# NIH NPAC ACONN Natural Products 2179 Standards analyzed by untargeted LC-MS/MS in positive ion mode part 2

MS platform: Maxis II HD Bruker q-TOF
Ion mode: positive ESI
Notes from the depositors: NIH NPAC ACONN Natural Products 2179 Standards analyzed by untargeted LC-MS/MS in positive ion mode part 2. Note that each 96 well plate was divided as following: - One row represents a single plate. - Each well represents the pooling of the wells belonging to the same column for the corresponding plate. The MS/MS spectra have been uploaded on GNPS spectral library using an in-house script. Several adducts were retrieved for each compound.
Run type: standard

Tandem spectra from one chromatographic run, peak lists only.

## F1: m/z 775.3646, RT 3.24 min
peak_mz | abundance
111.005 | 5
145.034 | 3
155.033 | 6
157.099 | 3
181.101 | 4
185.132 | 9
186.137 | 4
197.134 | 3
212.160 | 4
259.143 | 6
281.153 | 10
321.145 | 12
322.145 | 3
339.157 | 100
340.163 | 15
399.181 | 53
400.184 | 12
401.186 | 3

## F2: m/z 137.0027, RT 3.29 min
peak_mz | abundance
76.998 | 3
77.985 | 28
78.986 | 4
86.004 | 51
86.992 | 63
87.990 | 4
91.988 | 5
95.008 | 85
95.999 | 100
97.005 | 5
97.106 | 4
104.015 | 74
108.012 | 4
113.020 | 3
116.004 | 21
118.952 | 3
118.995 | 7
125.009 | 4

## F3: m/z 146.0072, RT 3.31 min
peak_mz | abundance
73.932 | 15
74.971 | 19
79.021 | 17
86.003 | 66
86.993 | 46
88.952 | 26
89.954 | 23
90.945 | 23
95.008 | 100
95.996 | 80
104.014 | 71
106.938 | 21
116.005 | 19
116.912 | 34
120.928 | 16
125.013 | 15
134.919 | 25
135.920 | 32

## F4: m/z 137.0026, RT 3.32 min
peak_mz | abundance
76.998 | 7
77.988 | 18
78.979 | 3
86.004 | 22
86.993 | 50
87.999 | 4
89.090 | 4
95.009 | 100
95.063 | 5
95.998 | 73
97.004 | 5
98.000 | 3
102.954 | 5
104.014 | 28
108.011 | 3
116.008 | 16
117.996 | 5
118.991 | 4

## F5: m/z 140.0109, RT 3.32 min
peak_mz | abundance
79.002 | 42
80.990 | 15
88.989 | 20
92.986 | 20
95.011 | 24
96.061 | 18
97.006 | 100
99.000 | 64
102.045 | 16
119.010 | 31
124.966 | 37
127.951 | 19

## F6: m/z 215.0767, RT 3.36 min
peak_mz | abundance
86.005 | 21
95.009 | 100
104.014 | 28
107.001 | 10
116.006 | 58
125.011 | 38
134.980 | 22
141.070 | 19
142.077 | 21
143.086 | 26
146.008 | 44
152.990 | 14
154.076 | 12
155.088 | 12
157.102 | 17
169.102 | 15
171.115 | 10
199.146 | 20

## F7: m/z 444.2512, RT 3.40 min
peak_mz | abundance
100.113 | 14
128.012 | 7
143.077 | 6
152.964 | 7
159.000 | 8
162.992 | 8
177.008 | 21
195.015 | 13
195.118 | 8
197.134 | 6
204.082 | 6
208.132 | 10
220.134 | 7
221.137 | 8
236.088 | 9
263.147 | 14
309.140 | 7
444.250 | 100

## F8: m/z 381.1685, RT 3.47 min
peak_mz | abundance
73.028 | 6
111.005 | 27
155.090 | 7
169.103 | 6
181.101 | 12
185.135 | 9
193.108 | 14
195.117 | 12
197.135 | 15
221.133 | 10
222.139 | 6
235.152 | 6
259.145 | 8
277.157 | 6
281.154 | 9
321.145 | 100
322.151 | 16
381.167 | 28

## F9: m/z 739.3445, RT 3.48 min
peak_mz | abundance
111.005 | 21
259.147 | 11
260.151 | 2
277.157 | 5
303.131 | 2
321.147 | 58
322.153 | 10
339.164 | 2
381.169 | 100
382.172 | 16

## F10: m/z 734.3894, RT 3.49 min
peak_mz | abundance
97.027 | 30
115.039 | 11
155.086 | 9
169.102 | 11
181.101 | 15
185.132 | 16
195.118 | 29
197.133 | 84
198.136 | 14
211.112 | 43
221.132 | 53
235.148 | 47
239.142 | 19
263.143 | 61
264.146 | 10
281.154 | 63
299.166 | 100
300.168 | 13

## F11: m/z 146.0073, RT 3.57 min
peak_mz | abundance
86.006 | 10
86.993 | 20
88.967 | 6
95.009 | 100
95.071 | 6
95.999 | 57
99.969 | 13
100.941 | 7
103.992 | 9
104.015 | 78
112.953 | 9
116.007 | 13
116.976 | 10
118.951 | 9
123.961 | 6
124.988 | 7
134.922 | 10
136.941 | 13

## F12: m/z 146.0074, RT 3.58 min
peak_mz | abundance
71.930 | 22
72.939 | 14
77.988 | 11
86.005 | 35
86.992 | 61
87.997 | 11
90.946 | 28
95.009 | 78
95.051 | 15
95.996 | 54
102.954 | 11
104.013 | 100
116.004 | 36
118.944 | 12
122.994 | 8
123.983 | 10
134.915 | 14
138.973 | 10

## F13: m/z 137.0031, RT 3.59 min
peak_mz | abundance
77.986 | 20
78.044 | 3
79.013 | 4
86.005 | 7
86.993 | 58
90.952 | 3
95.009 | 100
95.998 | 49
97.941 | 4
97.997 | 3
98.924 | 3
99.003 | 3
102.942 | 5
104.014 | 60
107.001 | 7
107.991 | 3
116.006 | 19
116.998 | 3

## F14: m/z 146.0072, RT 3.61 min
peak_mz | abundance
70.957 | 10
72.937 | 20
76.998 | 15
77.987 | 17
86.992 | 59
87.990 | 17
88.964 | 8
90.947 | 17
95.010 | 100
95.998 | 64
104.016 | 58
106.975 | 11
109.985 | 9
116.005 | 15
116.913 | 19
118.968 | 10
123.992 | 12
134.922 | 21

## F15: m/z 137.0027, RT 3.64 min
peak_mz | abundance
73.985 | 4
75.892 | 3
76.995 | 5
77.987 | 22
80.015 | 3
86.002 | 26
86.993 | 49
95.009 | 100
95.998 | 57
97.002 | 7
99.002 | 4
103.986 | 4
104.013 | 42
107.983 | 5
108.007 | 4
109.993 | 5
125.011 | 5
129.010 | 3

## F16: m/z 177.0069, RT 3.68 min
peak_mz | abundance
77.988 | 8
86.003 | 27
86.995 | 18
87.992 | 9
91.053 | 7
95.009 | 100
96.007 | 27
97.001 | 5
104.014 | 64
105.011 | 10
108.997 | 12
116.006 | 22
117.003 | 21
118.001 | 8
125.011 | 7
126.011 | 9
146.007 | 8
147.008 | 5

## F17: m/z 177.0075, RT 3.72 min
peak_mz | abundance
76.997 | 9
86.003 | 39
86.996 | 17
87.991 | 8
91.052 | 6
95.009 | 100
96.001 | 23
97.005 | 7
104.014 | 54
105.011 | 8
107.994 | 10
108.994 | 6
116.005 | 38
117.002 | 9
118.002 | 9
125.013 | 7
126.009 | 12
147.004 | 17

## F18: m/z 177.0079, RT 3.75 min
peak_mz | abundance
76.998 | 8
86.003 | 25
86.994 | 15
87.998 | 8
91.053 | 6
95.009 | 100
96.007 | 26
97.005 | 8
104.014 | 38
105.013 | 16
106.011 | 6
108.993 | 4
116.006 | 22
117.005 | 6
118.000 | 7
125.012 | 7
126.007 | 4
147.005 | 8

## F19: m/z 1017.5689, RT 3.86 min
peak_mz | abundance
135.082 | 14
139.079 | 12
149.098 | 6
159.080 | 6
164.079 | 5
172.997 | 9
177.094 | 8
189.126 | 5
197.130 | 7
361.183 | 5
379.187 | 5
397.203 | 7
403.266 | 8
491.284 | 13
509.292 | 100
510.301 | 16
511.310 | 10
527.332 | 5

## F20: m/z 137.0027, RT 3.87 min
peak_mz | abundance
76.999 | 21
77.986 | 7
80.015 | 13
86.004 | 31
86.936 | 5
86.971 | 2
86.993 | 56
87.885 | 7
87.947 | 5
87.991 | 8
95.009 | 100
95.112 | 8
95.998 | 51
97.000 | 6
104.014 | 31
116.005 | 13

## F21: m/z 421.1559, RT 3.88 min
peak_mz | abundance
98.977 | 54
116.984 | 52
117.989 | 17
128.051 | 13
131.086 | 23
134.993 | 55
135.082 | 23
145.101 | 25
153.007 | 53
176.990 | 40
195.000 | 100
197.145 | 12
213.013 | 47
255.007 | 19
273.086 | 16
292.133 | 22
300.224 | 14
411.178 | 14

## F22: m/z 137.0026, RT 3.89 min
peak_mz | abundance
76.995 | 6
77.988 | 16
86.002 | 21
86.886 | 5
86.919 | 8
86.992 | 100
87.993 | 6
89.999 | 6
90.948 | 6
95.009 | 81
95.999 | 88
99.003 | 6
102.952 | 9
104.013 | 36
108.007 | 6
109.988 | 4
116.002 | 14
118.949 | 6

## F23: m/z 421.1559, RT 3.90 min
peak_mz | abundance
98.973 | 17
116.005 | 13
116.988 | 23
125.012 | 22
131.089 | 18
134.993 | 29
135.085 | 17
139.074 | 14
153.008 | 30
161.096 | 16
176.990 | 33
195.000 | 100
210.099 | 17
213.010 | 31
269.203 | 20
283.118 | 28
313.221 | 17
367.143 | 13

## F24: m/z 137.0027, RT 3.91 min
peak_mz | abundance
72.936 | 5
77.988 | 48
86.002 | 26
86.992 | 45
90.002 | 7
91.981 | 4
95.008 | 100
95.997 | 29
96.998 | 12
98.003 | 4
98.999 | 4
100.000 | 4
100.935 | 4
102.952 | 5
104.014 | 35
107.992 | 4
116.003 | 12
118.002 | 5

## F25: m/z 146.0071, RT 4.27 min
peak_mz | abundance
77.989 | 76
81.036 | 31
86.004 | 34
86.997 | 38
90.938 | 17
95.007 | 100
95.999 | 96
98.960 | 25
131.956 | 21
138.937 | 11

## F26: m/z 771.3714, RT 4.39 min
peak_mz | abundance
111.005 | 7
125.021 | 16
195.119 | 8
199.148 | 6
221.133 | 12
235.148 | 16
259.147 | 8
263.142 | 10
321.144 | 11
335.160 | 32
336.168 | 14
339.159 | 67
340.162 | 13
651.330 | 100
652.337 | 35
711.353 | 33
712.349 | 8
771.369 | 18

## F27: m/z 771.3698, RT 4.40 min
peak_mz | abundance
125.019 | 8
199.155 | 7
221.130 | 7
235.153 | 7
263.147 | 7
321.146 | 11
335.165 | 42
336.165 | 6
339.120 | 9
339.159 | 40
340.160 | 10
399.184 | 8
423.180 | 13
651.331 | 100
652.336 | 46
711.351 | 25
712.360 | 13
771.376 | 23

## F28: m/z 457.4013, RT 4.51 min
peak_mz | abundance
81.071 | 3
84.044 | 3
85.075 | 4
100.075 | 3
128.071 | 15
129.077 | 5
145.100 | 2
146.082 | 4
183.174 | 3
226.217 | 3
240.233 | 100
241.206 | 3
241.237 | 16
275.231 | 4
309.252 | 3
327.271 | 3
345.276 | 8
457.400 | 48

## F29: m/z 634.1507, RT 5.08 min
peak_mz | abundance
119.049 | 2
125.099 | 1
283.045 | 2
285.011 | 2
304.060 | 1
330.999 | 1
345.846 | 1
351.181 | 1
352.249 | 1
356.044 | 2
359.074 | 3
425.280 | 1
466.355 | 2
472.169 | 1
511.170 | 2
541.990 | 1
623.884 | 2
634.157 | 100

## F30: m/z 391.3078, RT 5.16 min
peak_mz | abundance
79.020 | 13
81.003 | 1
84.033 | 1
93.039 | 1
95.016 | 1
97.101 | 1
99.118 | 1
113.067 | 1
123.148 | 2
129.071 | 1
131.090 | 3
151.941 | 1
173.074 | 1
303.173 | 2
313.334 | 1
318.807 | 1
338.310 | 2
391.307 | 100

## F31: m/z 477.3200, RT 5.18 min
peak_mz | abundance
71.084 | 2
119.082 | 2
156.995 | 2
159.081 | 2
159.114 | 3
161.046 | 1
177.130 | 2
213.130 | 2
251.042 | 1
261.110 | 2
264.815 | 1
283.092 | 2
293.131 | 1
365.193 | 15
366.201 | 2
375.336 | 3
461.206 | 2
477.322 | 100

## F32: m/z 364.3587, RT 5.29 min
peak_mz | abundance
81.070 | 3
83.084 | 2
97.100 | 2
109.101 | 4
121.098 | 2
125.096 | 2
149.133 | 2
165.863 | 2
184.173 | 2
212.204 | 3
240.268 | 3
248.249 | 2
265.255 | 2
282.283 | 10
283.279 | 2
284.891 | 2
298.106 | 3
364.358 | 100

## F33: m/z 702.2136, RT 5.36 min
peak_mz | abundance
73.047 | 36
91.057 | 38
149.045 | 16
167.057 | 28
223.064 | 72
224.065 | 14
225.044 | 92
285.011 | 68
297.084 | 18
299.062 | 92
300.063 | 29
355.070 | 100
356.070 | 33
359.029 | 49
371.101 | 60
372.103 | 15
429.091 | 47
445.123 | 22

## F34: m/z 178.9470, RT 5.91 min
peak_mz | abundance
84.942 | 11
91.047 | 29
92.059 | 11
101.003 | 100
102.948 | 35
109.081 | 13
134.092 | 16
150.926 | 23

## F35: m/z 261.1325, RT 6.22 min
peak_mz | abundance
92.950 | 9
145.068 | 4
145.111 | 6
146.067 | 7
154.944 | 11
155.960 | 6
162.947 | 6
170.994 | 12
171.998 | 8
172.950 | 5
172.996 | 5
176.003 | 6
180.989 | 5
202.959 | 5
228.891 | 7
238.880 | 5
246.913 | 6
261.132 | 100

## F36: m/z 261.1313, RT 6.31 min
peak_mz | abundance
79.021 | 8
92.942 | 6
99.043 | 6
105.073 | 8
110.956 | 6
116.969 | 9
148.113 | 5
154.948 | 9
156.963 | 9
164.941 | 6
170.944 | 5
170.994 | 14
172.956 | 6
175.998 | 6
180.994 | 12
194.013 | 20
199.054 | 5
261.131 | 100

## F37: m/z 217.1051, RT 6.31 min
peak_mz | abundance
80.947 | 17
119.048 | 8
133.105 | 18
139.921 | 7
152.952 | 8
154.966 | 8
193.921 | 5
202.166 | 11
207.848 | 11
209.916 | 13
217.106 | 100

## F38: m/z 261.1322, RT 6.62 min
peak_mz | abundance
74.936 | 4
79.021 | 5
105.067 | 3
116.972 | 4
124.934 | 6
148.087 | 4
152.948 | 6
154.946 | 6
170.967 | 6
170.993 | 17
172.958 | 12
177.092 | 4
180.992 | 4
194.012 | 11
215.975 | 3
220.884 | 5
253.180 | 6
261.130 | 100

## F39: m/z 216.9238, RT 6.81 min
peak_mz | abundance
80.946 | 100
95.951 | 23
110.058 | 29
115.943 | 12
135.078 | 23
140.947 | 21
156.870 | 20
156.993 | 22
160.085 | 20

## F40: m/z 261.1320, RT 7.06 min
peak_mz | abundance
99.045 | 4
105.070 | 3
107.050 | 4
123.044 | 4
133.059 | 6
133.098 | 4
152.952 | 4
154.942 | 10
158.946 | 3
164.106 | 6
172.956 | 5
189.003 | 4
189.094 | 5
192.870 | 3
194.017 | 14
217.155 | 4
218.959 | 5
261.131 | 100

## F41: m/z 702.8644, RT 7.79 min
peak_mz | abundance
90.976 | 37
107.965 | 4
158.964 | 45
226.952 | 100
294.939 | 12
362.856 | 2
362.928 | 27
364.942 | 2
430.917 | 36
498.904 | 3
566.889 | 4

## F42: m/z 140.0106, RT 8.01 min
peak_mz | abundance
78.995 | 15
79.984 | 7
80.991 | 15
90.982 | 8
96.983 | 6
97.007 | 100
97.995 | 8
99.001 | 64
101.994 | 22
106.969 | 10
110.010 | 15
112.002 | 11
117.013 | 8
119.015 | 17
122.974 | 21
124.964 | 26
124.992 | 9
126.980 | 9

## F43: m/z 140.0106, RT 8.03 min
peak_mz | abundance
70.073 | 10
75.956 | 8
78.998 | 71
80.994 | 21
91.002 | 9
96.007 | 8
97.006 | 98
99.003 | 100
109.905 | 8
110.008 | 26
117.012 | 30
120.989 | 11
122.984 | 12
124.964 | 45
124.997 | 11
125.973 | 10
126.982 | 9
127.951 | 9

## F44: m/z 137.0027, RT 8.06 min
peak_mz | abundance
69.983 | 3
74.947 | 2
76.999 | 5
77.987 | 15
78.012 | 3
86.003 | 19
86.993 | 70
87.025 | 3
87.996 | 3
95.009 | 100
95.999 | 52
97.004 | 4
104.014 | 37
107.989 | 3
108.009 | 6
116.006 | 24
116.996 | 5
125.007 | 6

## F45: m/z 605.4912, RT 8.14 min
peak_mz | abundance
137.925 | 9
152.947 | 59
153.943 | 7
155.933 | 14
168.962 | 7
170.958 | 92
171.959 | 9
172.954 | 6
188.970 | 18
245.940 | 6
321.930 | 7
536.482 | 14
545.488 | 100
545.992 | 29
546.488 | 10
565.977 | 9
566.474 | 7
575.489 | 26

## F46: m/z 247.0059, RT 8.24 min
peak_mz | abundance
90.903 | 10
99.002 | 6
108.916 | 5
109.978 | 3
125.001 | 25
125.970 | 3
140.995 | 10
143.011 | 48
143.983 | 32
153.894 | 10
159.008 | 100
168.918 | 14
168.992 | 23
171.905 | 25
171.977 | 3
186.928 | 32
187.002 | 63
189.917 | 6

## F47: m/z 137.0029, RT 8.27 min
peak_mz | abundance
77.988 | 32
86.002 | 35
86.993 | 74
87.930 | 5
90.947 | 7
95.009 | 100
95.973 | 5
95.998 | 32
98.003 | 4
99.011 | 7
101.994 | 3
102.955 | 7
104.014 | 56
104.094 | 4
106.011 | 5
116.006 | 22
119.918 | 4
125.009 | 10

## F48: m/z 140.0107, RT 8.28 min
peak_mz | abundance
76.964 | 12
78.997 | 18
80.993 | 15
88.993 | 6
91.984 | 6
96.008 | 9
97.006 | 100
99.002 | 46
104.016 | 6
106.005 | 7
106.952 | 10
110.008 | 11
117.005 | 8
121.992 | 9
122.971 | 14
124.964 | 26
126.947 | 7
129.001 | 7

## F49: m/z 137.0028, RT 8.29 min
peak_mz | abundance
77.987 | 13
84.987 | 5
86.002 | 20
86.974 | 4
86.994 | 26
87.051 | 5
87.995 | 17
88.961 | 4
95.010 | 100
95.997 | 61
97.007 | 9
104.016 | 23
105.003 | 5
107.001 | 5
108.008 | 4
116.014 | 7
125.012 | 4
134.924 | 4

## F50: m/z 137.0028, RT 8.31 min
peak_mz | abundance
74.014 | 10
77.988 | 56
86.006 | 42
86.994 | 100
88.991 | 8
93.988 | 6
95.008 | 84
95.997 | 67
96.067 | 7
97.003 | 6
99.004 | 12
100.003 | 9
100.988 | 10
104.013 | 76
109.009 | 7
109.988 | 10
116.008 | 21
125.010 | 14

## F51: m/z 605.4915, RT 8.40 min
peak_mz | abundance
137.924 | 6
152.948 | 44
155.934 | 12
168.964 | 8
170.958 | 100
171.959 | 7
173.945 | 11
188.968 | 11
247.937 | 6
319.931 | 5
321.933 | 7
536.485 | 10
545.490 | 71
545.990 | 13
546.496 | 7
565.966 | 5
566.497 | 6
575.490 | 18

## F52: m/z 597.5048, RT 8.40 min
peak_mz | abundance
136.975 | 19
137.920 | 6
152.953 | 5
154.986 | 5
170.960 | 7
453.953 | 15
498.491 | 11
507.494 | 7
519.491 | 34
519.985 | 10
528.499 | 100
529.007 | 19
529.502 | 12
537.500 | 12
538.013 | 6
540.003 | 8
565.971 | 5
566.952 | 7

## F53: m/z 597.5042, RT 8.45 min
peak_mz | abundance
166.032 | 7
173.000 | 9
175.988 | 16
247.931 | 12
451.493 | 15
451.988 | 9
452.022 | 9
454.928 | 10
472.479 | 8
498.502 | 8
507.496 | 16
519.492 | 31
528.496 | 100
528.997 | 28
529.498 | 8
537.502 | 7
545.492 | 10
565.970 | 12

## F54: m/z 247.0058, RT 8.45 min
peak_mz | abundance
90.905 | 8
97.009 | 6
109.977 | 4
123.004 | 4
125.001 | 16
125.974 | 6
140.997 | 23
143.012 | 42
143.984 | 28
153.893 | 18
157.010 | 4
159.007 | 100
168.919 | 14
168.990 | 21
171.904 | 25
186.930 | 30
187.002 | 68
188.924 | 3

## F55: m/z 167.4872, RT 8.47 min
peak_mz | abundance
78.997 | 25
79.017 | 22
86.012 | 21
87.020 | 26
90.947 | 40
91.988 | 24
100.000 | 80
100.993 | 22
101.998 | 100
108.017 | 80
108.958 | 20
109.006 | 44
111.002 | 36
134.920 | 24
134.957 | 79
138.989 | 32
152.932 | 24
152.965 | 66

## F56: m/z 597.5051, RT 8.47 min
peak_mz | abundance
95.011 | 7
136.973 | 8
152.948 | 5
154.985 | 9
172.998 | 5
321.934 | 5
341.941 | 5
489.496 | 7
507.503 | 6
519.496 | 29
519.714 | 6
519.992 | 7
528.496 | 100
528.997 | 19
529.493 | 10
537.499 | 14
545.491 | 11
565.964 | 10
